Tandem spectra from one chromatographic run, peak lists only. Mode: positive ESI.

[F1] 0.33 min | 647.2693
>15% at m/z 315.134	615.242	629.223	529.207	347.160	299.103	443.145.
<15% at m/z 331.130	425.136	587.214	299.139	205.097	301.119	547.220	630.234	273.124	341.113	442.161	530.192	468.178	424.150	333.108	255.113	289.118	457.162	187.086	511.196	313.120	188.070	611.214	297.124	305.148	298.109	283.107	269.128	270.112.

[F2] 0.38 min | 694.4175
>15% at m/z 694.418	656.242	677.386	658.226	685.916.
<15% at m/z 676.161	656.213	345.082	614.191	346.083	594.192	658.203	639.234	133.083	645.255	636.218	605.235	658.174	638.219	676.217	596.223	452.154	404.093	676.139	490.115	403.097	658.257	579.532	659.214	659.246	634.224	377.111	357.105	676.691	672.204	649.209.

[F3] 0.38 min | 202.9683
>15% at m/z 120.960.
<15% at m/z 104.986	96.918	162.043	81.064.

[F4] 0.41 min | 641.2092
>15% at m/z 605.237	373.057	283.107	136.940	329.068.
<15% at m/z 542.876	234.915	316.918	332.896	597.190	519.113	294.874	218.941	341.101	581.239	292.873	296.869	343.104	112.895	444.900	346.932	342.105	476.852	610.856	138.936	300.946	514.857	310.848	378.934	484.912	114.892	578.905	558.846	588.821	236.917	482.922.

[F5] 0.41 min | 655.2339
>15% at m/z 655.225	294.874	451.146.
<15% at m/z 556.857	357.107	474.855	405.143	458.880	136.940	292.877	114.893	449.133	316.920	392.910	321.120	595.038	479.032	218.944	450.145	637.220	278.899	234.917	376.929	112.895	300.944	537.210	572.865	595.210	595.012	318.917	472.851	294.932	577.013	593.226	556.905	332.893.

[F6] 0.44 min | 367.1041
>15% at m/z 284.971	202.968	367.106	120.966	268.997.
<15% at m/z 186.994	104.993	112.895	136.939	268.834	307.063	284.073.

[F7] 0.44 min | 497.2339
>15% at m/z 136.940	316.920	497.233	218.943	234.916	398.923	300.946	332.893.
<15% at m/z 414.897	315.915	202.968.

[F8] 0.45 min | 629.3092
>15% at m/z 629.310.
<15% at m/z 300.946	284.974	464.951	136.940	530.977	546.956	218.944	509.051	448.975	234.917	202.969	316.919	334.892	331.103	382.951	569.052	366.975	236.917	531.010	530.845	325.115	597.227	480.920	332.898	120.964	569.092	268.998	430.872	398.912	276.890	621.209	343.101	594.885	579.232	317.926.

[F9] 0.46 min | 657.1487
>15% at m/z 657.150	621.211	389.030.
<15% at m/z 613.162	535.095	345.038	136.940	234.915	394.904	316.915	138.939	558.879	619.204	559.107	218.941	332.888	392.900	476.902	597.214	461.007	378.935	294.876	299.140	361.028	379.020	318.923	300.947	514.886	294.928	558.909	480.912	458.873	414.891	292.878	579.024	307.087.

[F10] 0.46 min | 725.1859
>15% at m/z 665.171	583.254	332.894	626.824	528.848	234.917	725.180.
<15% at m/z 136.940	377.040	430.872	621.186	425.136	521.086	560.969	218.942	664.959	297.121	316.913	566.777	445.025	707.145	694.889	665.065	627.045	339.103	542.108	538.241	291.067	626.993	627.283	426.145	176.876	138.939	334.885	584.259.

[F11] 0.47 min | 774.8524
>15% at m/z 774.856	316.920	594.876	496.899	578.901	676.878	480.923	414.896	300.946	234.916	218.943	398.922	332.892	512.874.
<15% at m/z 136.940	610.853	382.949	715.178	308.845	715.141	676.929	481.014	714.123	679.138	714.774	511.077	692.879	614.872	528.836	715.012	497.056	744.865	737.065	717.087	714.568	714.607.

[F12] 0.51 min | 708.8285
>15% at m/z 425.139	414.898	610.853	234.915	708.832	316.926	332.890	426.138	512.878	512.855	136.943.
<15% at m/z 610.878	430.854	321.052	218.946	453.164	414.971	430.877	176.866	322.067	610.991	609.161	414.872	368.861.

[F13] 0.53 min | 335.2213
>15% at m/z 335.220	301.117	236.914	138.938.
<15% at m/z 136.941	255.116	227.119	228.085	234.912	241.097	176.874	290.892	317.201	284.119	227.075	257.130	226.075	318.213	300.146	300.209	299.195	283.110	242.105	237.027	173.074	149.024	94.930	275.085	275.104	121.102	255.094	213.104	183.104	317.217	94.939	317.111.

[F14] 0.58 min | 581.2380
>15% at m/z 283.108	581.238	241.097.
<15% at m/z 295.108	253.098	255.113	537.249	297.125	226.073	229.097	463.215	240.090	522.226	213.102.

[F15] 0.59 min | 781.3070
>15% at m/z 453.167	425.140.
<15% at m/z 781.307	437.192	367.246	721.181	454.166.

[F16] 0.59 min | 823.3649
>15% at m/z 437.193	823.365	409.162.
<15% at m/z 453.165.

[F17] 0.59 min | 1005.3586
>15% at m/z 619.198	1005.372.
<15% at m/z 437.190	351.074	591.235	425.139	575.195	453.163	591.394	721.311	307.081	583.252	575.222	235.181.

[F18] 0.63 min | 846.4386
>15% at m/z 415.211	432.237	846.439.
<15% at m/z 119.086	281.139	135.081	295.119	397.202.

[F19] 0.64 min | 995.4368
>15% at m/z 581.239	283.108	995.444.
<15% at m/z 295.108	415.212	241.098	583.257	281.129	282.226.

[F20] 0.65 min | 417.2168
>15% at m/z 417.216	119.085	120.089.
<15% at m/z 121.093	135.079	117.072	136.084	118.077	399.288	107.085	137.090	91.052	283.145	296.117	134.065	129.052	133.060	282.139	281.138	297.131	187.105	92.059.

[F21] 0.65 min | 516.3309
>15% at m/z 516.331	102.127.
<15% at m/z 235.182	327.252	499.369	453.291	481.349	249.188	499.315	295.223	355.284	236.189	127.111	481.332	445.315	225.187	211.131	60.081	165.134	151.114.

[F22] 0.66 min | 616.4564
>15% at m/z 616.460	599.435.
<15% at m/z 175.132	557.166	233.174	117.090	59.051	349.258	599.259	598.243	291.217	480.218	415.256	115.075	299.133	407.292	465.327	462.189	614.485	301.118	371.213	297.118	464.169	498.149	235.177	287.133	302.113	315.136	173.115	415.197	202.216	157.124.

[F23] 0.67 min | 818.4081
>15% at m/z 415.211	432.236	584.256	818.413	387.182	583.253.
<15% at m/z 404.208	119.085	281.138	235.179	135.081	295.121	331.126	297.121	105.070	267.124.

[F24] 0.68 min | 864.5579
>15% at m/z 415.212	432.238	416.212	433.240	417.220	434.242.
<15% at m/z 437.183	119.085	417.199	281.142	120.088	453.163	282.137	396.137	235.176	398.199	295.127	283.157	135.089	438.209	430.863	135.078	133.065.

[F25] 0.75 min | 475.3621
>15% at m/z 241.188	475.359.
<15% at m/z 59.062	458.223	259.201	60.064	119.085	439.346	415.148	235.180	416.213	457.339	257.161	440.329	458.277	120.089	156.097	473.799	256.967	121.106	440.267	337.087.

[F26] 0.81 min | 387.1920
>15% at m/z 370.185	387.195	331.129	314.123	175.015	313.121.
<15% at m/z 275.068	83.049	231.078	257.056	258.063	227.047	176.016	105.068	228.049	369.181	133.064	148.118	57.072	181.032	153.140	229.097	55.057	84.052	369.202	129.068	130.074	134.069	201.132	184.998	145.098	71.052	98.985	326.977.

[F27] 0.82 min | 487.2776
>15% at m/z 487.278	59.062.
<15% at m/z 235.180	416.360	405.198	434.355	452.335	469.372	119.088	469.274	469.320	452.379	470.380	470.291	445.230	367.114	73.075	299.257	278.994	385.274	281.253	149.091	367.214	153.129	317.218.

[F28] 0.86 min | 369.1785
>15% at m/z 313.119	369.179.
<15% at m/z 83.050	175.016	257.060	219.100	129.066	173.098	334.268	295.216	55.056	133.059	352.268	128.063	85.028	173.089.

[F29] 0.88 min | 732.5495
>15% at m/z 732.550.
<15% at m/z 715.516	614.179	289.228	437.193	438.200	672.129	654.124	175.132	290.230	117.090	291.215	616.189	233.172	617.194	349.260	730.219	59.052	672.104	465.339	140.141	690.144	636.167	636.183	557.157	290.241	616.161	327.197	300.138	715.476	672.204	654.092	317.208	299.138	231.164	503.287.

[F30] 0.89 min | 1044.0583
>15% at m/z 616.176	1044.060.
<15% at m/z 614.179.

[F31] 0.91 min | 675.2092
>15% at m/z 615.183	616.176.
<15% at m/z 617.177	614.178	289.226	675.211	557.160	556.173	387.195	290.231	555.165.

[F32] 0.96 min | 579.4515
>15% at m/z 290.230	291.234	289.227.
<15% at m/z 140.143	141.146	579.447	142.150.

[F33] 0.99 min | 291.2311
>15% at m/z 291.234	141.146	140.143	142.149.
<15% at m/z 84.081	98.096	85.084	99.099.

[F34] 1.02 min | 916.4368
>15% at m/z 616.175	916.433	617.178.
<15% at m/z 618.183	557.158	289.228.

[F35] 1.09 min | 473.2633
>15% at m/z 473.264	59.062.
<15% at m/z 392.368	413.221	419.326	402.342	289.236	420.337	119.085	438.359	397.194	420.364	331.140	455.378	415.212	456.364	455.346.

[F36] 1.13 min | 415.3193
>15% at m/z 415.319	398.203	119.085.
<15% at m/z 264.130	263.127	135.080	397.309	133.064	208.105	120.088	207.101	136.084	107.086	134.067	256.961	161.094	281.138	129.054	279.235	145.102	379.299	133.099	297.121	171.116	149.095	91.054	357.180	337.083	102.129	161.132	135.116	199.112	137.071	200.114	172.119	157.099.

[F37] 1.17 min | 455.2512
>15% at m/z 59.062	455.254.
<15% at m/z 228.199	401.345	337.089	419.337	395.339	384.315	109.098	97.108	154.124.

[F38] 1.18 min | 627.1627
>15% at m/z 616.178	627.168.
<15% at m/z 521.137	557.154	594.170	612.172	230.244	498.138	507.336	589.251	615.197	497.125	583.125	283.106.

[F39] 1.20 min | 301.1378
>15% at m/z 301.140	255.109.
<15% at m/z 180.977	284.220	225.077	284.114	227.118	240.984	283.113	212.093	256.116	241.101	198.081	197.082	211.087	226.075	242.109	132.936	199.122	184.106	227.075	213.127	210.064	169.077	240.081	238.081	238.117	196.071	181.976	181.090	157.103	88.112	284.172	269.084	245.074	213.109.

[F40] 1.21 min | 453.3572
>15% at m/z 453.358	435.284	417.372	393.182	417.334	435.340	389.342.
<15% at m/z 436.372	133.088	333.154	299.137	223.160.

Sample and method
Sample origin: Homo sapiens
Study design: Lipidomics of retinal exudates in Coats disease, comparing subretinal fluid and cyst/blood-derived material with plasma from patients and a control. Pooled plasma, lipid standards and experiment pools serve as quality and reference samples.
Clinical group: Coats disease
Data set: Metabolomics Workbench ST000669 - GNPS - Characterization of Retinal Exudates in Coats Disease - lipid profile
